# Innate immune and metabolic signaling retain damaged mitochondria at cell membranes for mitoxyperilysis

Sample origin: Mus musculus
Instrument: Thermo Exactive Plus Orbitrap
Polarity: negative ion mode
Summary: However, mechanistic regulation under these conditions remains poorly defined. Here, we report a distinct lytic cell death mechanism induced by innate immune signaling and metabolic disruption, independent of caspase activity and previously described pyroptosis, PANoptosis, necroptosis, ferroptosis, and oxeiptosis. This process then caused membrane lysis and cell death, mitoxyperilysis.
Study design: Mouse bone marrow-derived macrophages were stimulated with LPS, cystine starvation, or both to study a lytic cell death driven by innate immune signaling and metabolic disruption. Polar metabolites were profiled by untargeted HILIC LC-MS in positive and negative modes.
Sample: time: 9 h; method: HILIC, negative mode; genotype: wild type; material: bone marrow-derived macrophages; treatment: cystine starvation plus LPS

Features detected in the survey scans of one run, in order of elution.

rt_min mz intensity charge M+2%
21.21 438.173 3.2e5 1 -
21.21 590.723 9.2e4 - -
21.25 208.934 6.5e4 - -
21.25 556.195 5.7e4 2 -
21.25 790.270 5.4e4 2 -
21.29 136.863 6.6e5 - -
21.29 127.897 4.5e5 - -
21.29 287.994 1.2e5 - -
21.29 103.957 1.1e5 - -
21.29 114.936 9.0e4 - -
21.29 711.235 8.0e4 - -
21.29 138.860 7.9e4 - -
21.29 223.798 7.8e4 - -
21.29 761.761 7.0e4 - -
21.29 221.800 6.9e4 - -
21.29 212.835 4.4e4 - -
21.29 116.934 3.7e4 - -
21.33 87.045 1.7e5 - -
21.33 657.248 1.0e5 - -
21.33 579.708 8.5e4 - -
21.33 483.675 7.9e4 - -
21.33 840.629 7.5e4 3 -
21.33 245.983 5.5e4 - -
21.33 786.779 4.8e4 - -
21.33 806.948 4.2e4 3 -
21.38 575.699 4.9e5 2 -
21.38 671.264 2.3e5 - -
21.38 790.066 1.8e5 - -
21.38 789.899 1.2e5 - -
21.38 76.970 1.0e5 - -
21.38 882.811 8.7e4 2 -
21.38 897.310 6.2e4 - -
21.38 410.178 4.2e4 - -
21.38 642.729 3.7e4 - -
21.42 648.747 9.2e4 2 -
21.42 633.743 7.8e4 - -
21.42 812.776 6.9e4 2 -
21.42 863.301 6.0e4 2 -
21.42 432.953 4.6e4 - -
21.46 568.692 4.9e5 2 -
21.46 584.267 1.9e5 1 -
21.50 270.003 5.4e5 1 32
21.50 160.062 3.1e5 - -
21.50 868.298 2.6e5 1 10
21.50 554.694 2.2e5 2 -
21.50 620.716 2.2e5 - -
21.50 463.653 1.8e5 2 -
21.50 728.749 1.8e5 2 -
21.50 635.680 1.5e5 2 -
21.50 649.231 8.8e4 - -
21.50 100.040 8.8e4 - -
21.50 413.130 6.0e4 - -
21.50 220.971 5.5e4 - -
21.50 585.155 4.8e4 - -
21.50 801.617 4.0e4 3 -
21.54 600.226 1.9e5 - -
21.54 796.945 8.2e4 3 -
21.54 493.664 4.5e4 - -
21.54 750.290 4.3e4 - -
21.58 174.947 5.0e5 - -
21.58 230.126 2.7e5 1 -
21.58 826.623 7.5e4 3 -
21.58 111.009 6.0e4 - -
21.63 538.698 1.8e5 - -
21.63 508.179 8.9e4 2 -
21.63 875.315 7.5e4 - -
21.63 792.263 6.6e4 - -
21.67 458.662 1.0e6 2 -
21.67 641.740 9.5e5 2 -
21.67 488.672 4.3e5 2 -
21.67 484.658 2.5e5 2 -
21.67 514.669 1.5e5 - -
21.67 716.708 1.4e5 2 -
21.67 535.182 1.3e5 - -
21.67 475.653 1.2e5 - -
21.67 565.194 1.2e5 - -
21.67 184.986 6.9e4 - -
21.67 657.229 5.4e4 - -
21.71 867.806 2.5e5 - -
21.71 649.719 2.1e5 - -
21.71 454.648 1.2e5 - -
21.71 284.122 7.5e4 - -
21.71 282.157 5.6e4 - -
21.71 158.130 4.6e4 - -
21.71 505.664 4.5e4 - -
21.75 586.199 6.9e4 - -
21.75 637.225 5.3e4 - -
21.79 635.722 2.5e5 1 -
21.79 380.167 1.9e5 - -
21.79 564.702 6.4e4 - -
21.84 613.259 1.3e5 - -
21.84 730.746 5.4e4 - -
21.88 531.139 2.5e5 2 -
21.88 134.866 1.3e5 - -
21.88 485.150 1.3e5 - -
21.88 416.184 1.3e5 - -
21.88 521.168 1.0e5 - -
21.88 316.162 6.6e4 - -
21.88 526.182 5.0e4 - -
21.88 184.061 4.3e4 - -
21.88 563.160 4.1e4 - -
21.92 464.145 6.6e5 2 -
21.92 544.679 6.1e5 - -
21.92 160.062 3.9e5 - -
21.92 514.669 1.8e5 2 -
21.92 187.098 1.4e5 - -
21.92 716.749 1.4e5 1 -
21.92 434.135 1.1e5 - -
21.92 100.040 1.0e5 - -
21.92 455.140 9.1e4 - -
21.92 173.082 4.2e4 - -
21.96 616.210 1.0e5 - -
21.96 565.686 8.6e4 - -
22.00 542.219 6.4e5 - -
22.00 459.700 2.4e5 - -
22.00 270.157 3.8e4 - -
22.04 356.103 3.5e5 1 -
22.04 394.183 2.9e5 - -
22.04 296.082 2.6e5 1 -
22.04 242.151 1.5e5 - -
22.04 201.136 7.2e4 - -
22.04 515.161 7.1e4 - -
22.09 545.171 9.7e5 2 -
22.09 584.207 8.5e5 2 -
22.09 620.717 2.5e5 - -
22.09 595.696 1.3e5 2 -
22.09 536.166 7.5e4 - -
22.09 625.708 7.4e4 - -
22.09 575.183 6.9e4 - -
22.13 258.182 3.3e5 1 -
22.17 665.234 1.5e5 - -
22.17 766.777 1.4e5 - -
22.17 627.792 7.4e4 2 -
22.21 626.200 2.2e5 - -
22.21 467.188 9.3e4 - -
22.21 527.208 7.2e4 - -
22.21 503.165 5.0e4 - -
22.21 676.725 4.1e4 - -
22.21 230.151 4.0e4 - -
22.25 556.236 2.9e5 - -
22.25 282.957 4.4e4 - -
22.30 125.900 4.2e5 - -
22.30 579.163 4.0e5 2 -
22.30 380.167 4.6e4 - -
22.34 225.796 5.9e4 - -
22.34 214.833 4.5e4 - -
22.38 159.114 9.3e5 1 -
22.38 216.928 5.7e4 - -
22.38 136.862 3.8e4 - -
22.42 332.059 5.9e4 - -
22.42 578.305 4.0e4 - -
22.46 227.101 8.4e5 1 -
22.46 191.020 3.0e5 1 -
22.46 313.185 2.6e5 1 -
22.46 134.866 1.6e5 - -
22.46 185.091 1.5e5 - -
22.46 187.120 7.9e4 - -
22.46 155.065 7.9e4 - -
22.46 442.187 7.0e4 1 -
22.46 104.035 4.7e4 - -
22.46 241.086 4.1e4 - -
22.50 341.192 2.5e5 1 -
22.50 321.060 2.2e5 1 32
22.50 146.095 1.8e5 1 -
22.50 293.063 1.7e5 - -
22.50 369.198 1.5e5 1 -
22.50 271.081 1.4e5 - -
22.50 265.057 1.4e5 - -
22.50 319.059 1.0e5 1 -
22.50 319.063 8.6e4 - -
22.50 209.081 7.4e4 - -
22.50 564.157 6.6e4 - -
22.50 318.063 5.8e4 - -
22.50 336.105 3.9e4 - -
22.54 125.900 4.2e5 - -
22.54 174.101 1.7e5 - -
22.54 313.089 1.1e5 - -
22.54 347.216 9.6e4 - -
22.54 203.057 8.6e4 - -
22.54 231.063 7.6e4 - -
22.54 212.835 6.1e4 - -
22.54 195.086 5.9e4 - -
22.54 287.044 5.7e4 - -
22.54 331.099 4.6e4 - -
22.54 521.327 4.2e4 - -
22.54 445.193 4.1e4 - -
22.54 291.040 4.0e4 - -
22.59 255.107 5.5e5 1 -
22.59 156.078 4.5e5 1 -
22.59 289.045 9.6e4 - -
22.59 176.936 4.4e4 - -
22.63 307.151 7.3e5 1 -
22.63 582.252 1.0e5 - -
22.63 597.151 1.0e5 - -
22.63 161.093 6.4e4 - -
22.63 194.946 5.8e4 - -
22.67 535.645 3.9e5 2 -
22.79 497.257 5.4e4 - -
22.79 519.239 3.7e4 - -
22.83 421.122 2.4e5 1 -
